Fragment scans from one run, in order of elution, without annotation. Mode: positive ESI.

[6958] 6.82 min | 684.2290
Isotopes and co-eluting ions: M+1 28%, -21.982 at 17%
147.0651/1559; 204.0860/1559
207.0275/2337; 320.1727/3118
341.0170/3118; 355.0709/2337
429.0816/10000; 640.3312/1559
655.2419/6307; 666.4260/1559

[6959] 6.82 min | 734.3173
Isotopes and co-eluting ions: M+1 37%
167.0796/218; 197.0924/218
202.1053/218; 204.0880/218
255.1440/545; 355.0656/327
429.0757/218; 458.2088/218
684.2173/1053; 734.3101/10000

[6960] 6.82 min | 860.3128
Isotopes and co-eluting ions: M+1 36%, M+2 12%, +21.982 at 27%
168.0656/2991; 204.0860/10000
255.1373/1746; 273.1430/2734
291.1509/4451; 394.1277/9375
449.1783/6475; 467.1802/1864
734.3177/4177; 842.2738/3372

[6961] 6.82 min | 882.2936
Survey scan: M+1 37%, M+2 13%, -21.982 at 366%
168.0674/1631; 291.1461/3262
313.1286/3262; 394.1389/8463
402.0963/2446; 449.1664/5280
489.1591/2446; 592.1341/2446
692.2319/10000; 842.2901/4077

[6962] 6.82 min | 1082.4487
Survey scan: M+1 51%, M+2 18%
204.0880/1464; 402.0963/1464
489.1622/2927; 592.1580/1464
692.2319/5854; 865.3748/2927
882.2606/10000; 882.3732/2927
882.4860/2927; 1079.0681/2927

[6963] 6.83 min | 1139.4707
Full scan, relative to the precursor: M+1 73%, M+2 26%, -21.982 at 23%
951.3833/563; 983.0807/482
999.3175/563; 1059.3877/563
1082.0013/563; 1082.2740/563
1082.4081/8311; 1082.8798/563
1084.0500/563; 1139.4664/10000

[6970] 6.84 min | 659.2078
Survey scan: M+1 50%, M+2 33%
215.1037/2277; 257.1165/9375
258.1406/2277; 275.1232/10000
293.1207/2277; 391.1764/2277
433.1814/6938; 465.1780/2277
579.2556/4553; 641.1854/3416

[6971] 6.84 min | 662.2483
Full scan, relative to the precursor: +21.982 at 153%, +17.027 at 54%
70.0689/3333; 138.0578/3333
168.0712/6665; 204.0841/10000
222.1012/6665; 275.1256/6665
384.1542/6665; 433.1931/6665
579.2488/10000; 659.2846/6665

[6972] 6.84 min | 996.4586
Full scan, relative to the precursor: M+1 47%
204.0821/666; 258.1225/666
260.1245/1332; 261.1113/1997
418.2039/666; 609.1786/666
662.3298/1332; 809.3759/1332
916.3819/1332; 996.4461/10000

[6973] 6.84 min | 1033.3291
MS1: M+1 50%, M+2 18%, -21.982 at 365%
306.1533/126; 315.1064/126
443.0940/126; 505.1703/253
551.1511/253; 741.2001/919
816.2709/253; 996.3264/629
1015.4013/253; 1033.3197/10000

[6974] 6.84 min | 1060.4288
306.1483/1886; 456.2139/1414
505.1671/471; 508.2133/943
551.1675/471; 553.2413/471
681.3023/943; 741.1772/943
1033.3016/10000; 1042.4238/943

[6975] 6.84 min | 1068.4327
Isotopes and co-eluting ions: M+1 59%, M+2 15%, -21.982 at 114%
306.1508/96; 456.1869/96
904.5475/96; 970.4417/96
971.4357/96; 1033.2520/96
1033.4733/96; 1051.4038/192
1060.4087/478; 1068.4227/10000

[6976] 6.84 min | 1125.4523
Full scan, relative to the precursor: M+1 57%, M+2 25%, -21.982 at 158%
846.3536/594; 847.3514/594
978.4210/594; 1019.3995/594
1027.8655/594; 1051.3628/594
1051.4630/594; 1060.8297/594
1068.4135/10000; 1068.8545/594

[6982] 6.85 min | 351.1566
60.0823/992; 84.0830/397
85.0314/10000; 144.1030/662
148.0603/1046; 171.0648/2920
203.0434/397; 264.1263/529
306.1335/397; 351.1549/1899

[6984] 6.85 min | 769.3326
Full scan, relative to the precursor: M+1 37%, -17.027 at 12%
110.0649/1030; 160.0991/1544
170.0810/2573; 188.0911/2059
387.1427/2059; 405.1398/10000
428.0344/2059; 524.0572/1544
610.2402/3247; 769.3212/3542

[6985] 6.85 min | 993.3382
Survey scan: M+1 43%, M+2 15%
213.0927/977; 257.1119/10000
275.1278/3677; 293.1374/977
465.1566/1465; 641.1852/9294
769.3017/1465; 803.2266/2442
975.3110/977; 976.3513/977

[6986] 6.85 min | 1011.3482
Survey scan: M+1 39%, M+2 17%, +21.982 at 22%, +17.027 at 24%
257.1142/5000; 275.1278/3967
293.1277/6597; 465.1596/1619
483.1823/903; 641.2065/2710
659.2122/677; 803.2385/903
821.2687/903; 993.3031/10000

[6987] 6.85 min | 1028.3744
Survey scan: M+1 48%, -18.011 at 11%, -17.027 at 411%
257.1187/3088; 275.1208/3789
293.1302/9795; 465.1657/1808
483.1730/2261; 641.1887/5371
659.1905/2756; 803.2504/2261
993.3341/10000; 1011.3435/2261

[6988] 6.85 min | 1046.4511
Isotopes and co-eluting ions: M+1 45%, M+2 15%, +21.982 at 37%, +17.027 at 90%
293.1470/2693; 456.1957/10000
513.2148/4041; 591.2319/4041
667.3044/5386; 724.3219/4041
802.3187/9745; 878.3791/4041
993.3341/9873; 1028.4103/6702

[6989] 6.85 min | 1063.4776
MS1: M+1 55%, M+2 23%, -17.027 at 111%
456.2257/283; 513.2308/141
591.2592/141; 667.2935/283
724.3333/141; 745.2799/141
802.3307/555; 878.3583/141
1028.4058/422; 1046.4380/10000

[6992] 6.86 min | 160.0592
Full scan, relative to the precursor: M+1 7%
41.0390/6665; 43.0406/3333
55.0604/3333; 56.0492/3333
57.0393/3333; 58.0317/3333
68.0499/6665; 69.0773/6665
100.0810/6665; 114.0919/10000

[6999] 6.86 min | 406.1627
85.0276/1418; 97.0314/1418
100.0740/1418; 114.0964/1418
122.0291/1418; 129.0428/1418
199.0663/2837; 223.0697/2837
226.0705/4258; 406.1643/10000

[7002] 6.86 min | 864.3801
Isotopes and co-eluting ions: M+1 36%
117.1015/84; 316.1498/759
433.1988/84; 458.2420/84
475.1844/84; 561.1458/84
579.1437/84; 579.2587/84
618.2540/1406; 864.3749/10000

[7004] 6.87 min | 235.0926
43.0259/5000; 60.0497/10000
84.0521/10000; 98.0961/5000
100.0430/10000; 101.0661/5000
102.0673/10000; 111.0430/5000
112.0493/10000; 189.0328/10000

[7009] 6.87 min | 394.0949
84.0843/5000; 85.0289/5000
89.0681/5000; 103.0222/5000
111.0504/5000; 126.0528/5000
130.0585/5000; 137.0426/5000
138.0578/5000; 335.0798/10000

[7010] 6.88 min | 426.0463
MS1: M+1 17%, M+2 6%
69.0388/145; 70.0677/289
74.0081/289; 97.0287/723
101.0647/289; 127.0329/289
136.0622/10000; 177.0323/578
250.0942/289; 315.0963/289

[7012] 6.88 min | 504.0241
85.0302/6664; 86.0973/6664
97.0301/6664; 101.0731/6664
136.0639/10000; 148.0655/6664
187.0749/6664; 229.1149/6664
310.1790/6664; 407.2214/6664

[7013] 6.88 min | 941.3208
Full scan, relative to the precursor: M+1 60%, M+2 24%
128.0724/1324; 136.0639/2649
170.0829/2649; 188.0872/10000
272.1060/1324; 486.1894/1324
487.2187/1324; 504.1693/2649
508.1782/2649; 923.2773/2649

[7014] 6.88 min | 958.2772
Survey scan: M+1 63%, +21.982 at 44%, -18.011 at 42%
170.0810/10000; 171.0666/5000
188.0949/10000; 217.0557/5000
557.1118/10000; 737.2034/10000
778.2023/10000; 940.3844/10000
941.2206/10000; 941.3370/10000

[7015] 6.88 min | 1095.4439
161.0875/4285; 178.1072/5000
630.9146/4285; 644.2490/4285
678.1549/4285; 680.2057/5000
941.4664/5000; 958.1052/5000
958.3314/10000; 1015.4368/5000

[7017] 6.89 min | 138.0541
53.0438/3333; 65.0397/3333
67.0566/3333; 68.0556/3333
69.0387/3333; 78.0376/6665
92.0501/6665; 94.0686/10000
95.0730/6665; 96.0525/6665

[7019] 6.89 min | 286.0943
55.0563/6665; 56.0502/6665
59.0639/6665; 71.0522/6665
72.0459/6665; 96.0855/6665
98.0626/6665; 100.1105/6665
114.0949/10000; 171.1585/10000

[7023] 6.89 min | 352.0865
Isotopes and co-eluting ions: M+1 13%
69.0376/963; 85.0288/1949
87.0479/963; 96.0442/10000
97.0314/1382; 113.0257/963
140.0346/2277; 141.0208/1514
158.0467/1714; 176.0558/963

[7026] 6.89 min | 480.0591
147.0668/1901; 155.0122/1901
160.9930/1901; 168.0674/2852
186.0767/3801; 202.0634/10000
207.0255/2852; 223.0655/2852
287.0533/2852; 304.1059/2852

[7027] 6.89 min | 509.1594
72.0805/1567; 127.0392/1567
129.0316/1567; 154.0514/3133
168.0711/3133; 202.0654/3133
204.0860/3133; 253.1122/10000
297.1134/4700; 480.2060/3133

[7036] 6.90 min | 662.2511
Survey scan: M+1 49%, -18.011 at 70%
70.0677/352; 120.0702/352
184.0770/2313; 201.1196/1409
204.0919/704; 329.0109/704
369.1520/704; 373.1560/704
391.1594/1056; 426.9911/10000

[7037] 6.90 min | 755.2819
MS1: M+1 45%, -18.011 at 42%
126.0544/3999; 184.0674/3999
204.0919/6001; 218.0671/6001
317.1324/3999; 335.1388/10000
421.1485/6001; 486.2202/3999
538.2159/3999; 662.2497/7998

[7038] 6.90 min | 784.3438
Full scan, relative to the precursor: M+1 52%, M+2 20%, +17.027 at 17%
83.0591/1818; 187.1113/3636
204.0739/1818; 213.1275/1818
218.0650/3636; 245.0836/1818
408.1860/10000; 421.1341/3636
563.2546/3636; 755.3917/3636

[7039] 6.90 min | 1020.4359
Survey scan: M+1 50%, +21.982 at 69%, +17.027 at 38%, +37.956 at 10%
408.1917/1906; 430.1942/3811
487.2154/1906; 641.2775/5468
784.3412/10000; 784.8214/2858
817.3386/3811; 852.3691/2858
874.3435/2858; 1002.4294/2858

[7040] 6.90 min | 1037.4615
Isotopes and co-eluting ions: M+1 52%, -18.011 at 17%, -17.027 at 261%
229.1105/231; 364.1525/231
430.1826/463; 477.1958/231
591.2453/463; 811.2914/463
817.3345/925; 874.3352/694
1002.3938/694; 1020.4130/10000

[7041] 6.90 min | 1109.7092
161.0749/1293; 817.3345/1293
1002.4472/1293; 1020.1077/1293
1020.4219/10000; 1020.8125/1293
1028.4414/1293; 1031.7339/1293
1037.1802/1293; 1037.4744/2585

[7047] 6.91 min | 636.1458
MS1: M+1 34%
111.0430/752; 200.9304/752
251.0262/752; 272.1268/752
276.1590/752; 316.1523/3052
426.9884/10000; 433.1870/1127
456.0876/1503; 618.1282/6083

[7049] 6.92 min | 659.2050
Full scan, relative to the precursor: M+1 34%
70.0677/1410; 102.0886/1410
170.0828/2820; 201.0818/1410
373.1561/2820; 433.1870/7046
448.9581/2820; 579.2349/10000
641.2740/2820; 653.3621/2820

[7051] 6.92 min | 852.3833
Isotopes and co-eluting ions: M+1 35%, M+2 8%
455.2237/8697; 591.2420/6542
666.3063/4685; 834.3683/10000

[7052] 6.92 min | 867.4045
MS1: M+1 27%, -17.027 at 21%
455.2207/102; 834.3643/114
852.3693/10000

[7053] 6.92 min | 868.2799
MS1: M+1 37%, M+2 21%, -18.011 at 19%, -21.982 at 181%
86.0986/5000; 204.0880/5000
259.1665/7500; 429.1195/5000
475.1476/5000; 486.2327/5000
504.2229/5000; 593.1741/5000
663.2303/5000; 704.2108/10000

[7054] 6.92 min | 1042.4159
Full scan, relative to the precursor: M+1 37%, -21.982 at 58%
204.0880/598; 211.1034/299
704.2219/299; 740.8401/299
850.2905/299; 867.9398/299
868.2751/1196; 868.4077/598
1024.2144/299; 1042.4050/10000

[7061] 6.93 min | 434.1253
72.0865/103; 81.0517/206
84.0855/103; 95.0607/103
97.0314/734; 122.0726/10000
160.9983/206; 202.0654/412
214.1257/309; 244.0793/309

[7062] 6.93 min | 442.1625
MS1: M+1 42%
122.0726/1875; 127.0313/7959
185.0392/1406; 198.1494/1875
201.0619/1875; 202.0674/4844
228.1671/1406; 337.2182/1406
424.1474/4263; 442.1624/10000

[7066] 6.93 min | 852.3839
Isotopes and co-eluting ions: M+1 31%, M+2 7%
455.2147/7374; 591.2420/8282
666.3172/4612; 834.3602/10000

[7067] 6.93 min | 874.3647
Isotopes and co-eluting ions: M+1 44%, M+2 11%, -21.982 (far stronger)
834.3602/81; 852.3734/7500
874.3520/10000

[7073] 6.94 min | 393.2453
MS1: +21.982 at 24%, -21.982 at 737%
96.0704/309; 127.0345/10000
167.0742/618; 168.0729/618
170.0957/927; 200.0509/618
202.0654/2537; 213.0824/618
234.0396/618; 393.2411/9883

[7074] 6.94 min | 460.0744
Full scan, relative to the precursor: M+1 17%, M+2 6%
97.0287/1666; 141.0191/9028
204.0338/10000; 248.0206/2739
266.0298/4365; 284.0446/6147
312.0355/2615; 326.0532/1022
424.0519/2520; 442.0649/1808

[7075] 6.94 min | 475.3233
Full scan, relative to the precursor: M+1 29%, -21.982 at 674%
141.0175/1736; 204.0358/2476
248.0250/417; 266.0321/1549
284.0446/2842; 312.0454/698
326.0532/521; 424.0490/944
442.0560/581; 475.3191/10000

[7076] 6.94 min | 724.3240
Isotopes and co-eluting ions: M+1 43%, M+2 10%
423.2015/63; 456.2106/103
462.2062/78; 475.3283/206
480.2121/203; 706.2931/129
724.3142/10000

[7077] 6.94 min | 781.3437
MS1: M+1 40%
456.1986/184; 462.2092/184
480.1967/275; 482.0554/184
513.2243/367; 570.2567/184
605.2688/275; 620.2577/184
724.3180/8872; 781.3375/10000

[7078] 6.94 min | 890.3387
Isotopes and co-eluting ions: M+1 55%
460.0757/369; 480.2214/369
482.0585/369; 486.1801/369
513.2020/369; 534.2297/369
605.2377/369; 743.2671/369
780.7288/369; 781.3257/10000

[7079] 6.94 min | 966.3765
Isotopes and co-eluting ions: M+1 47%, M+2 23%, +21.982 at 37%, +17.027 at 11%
204.0880/409; 211.1034/1941
229.1148/273; 277.0962/409
480.1752/545; 487.2031/10000
654.2532/409; 690.2664/2321
890.3433/1661; 948.3604/682

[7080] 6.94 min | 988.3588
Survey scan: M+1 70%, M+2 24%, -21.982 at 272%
211.1075/646; 487.1876/1172
502.1550/323; 672.2758/323
690.2627/646; 863.3959/323
966.3087/323; 966.4790/484
970.3054/323; 988.3443/10000

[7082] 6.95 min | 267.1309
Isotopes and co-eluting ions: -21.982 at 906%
70.0689/10000; 85.0677/5000
98.9874/5000; 107.0778/10000
110.0619/5000; 120.0532/10000
154.9982/5000; 178.1015/5000
193.1118/5000; 203.0734/5000

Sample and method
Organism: Haliotis discus hannai
Mass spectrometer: ABI Sciex 5600 TripleTOF
Sample: acclimation: 30 °C for 62 days; material: hepatopancreas; treatment: 31 °C acute heat for 3 hours; method: positive ion mode, HILIC; heat exposure: group H exposure to 31°C for 3hours; chromatography: HILIC; Acquity UPLC BEH Amide (100 x 2.1mm, 1.7µm)
Project: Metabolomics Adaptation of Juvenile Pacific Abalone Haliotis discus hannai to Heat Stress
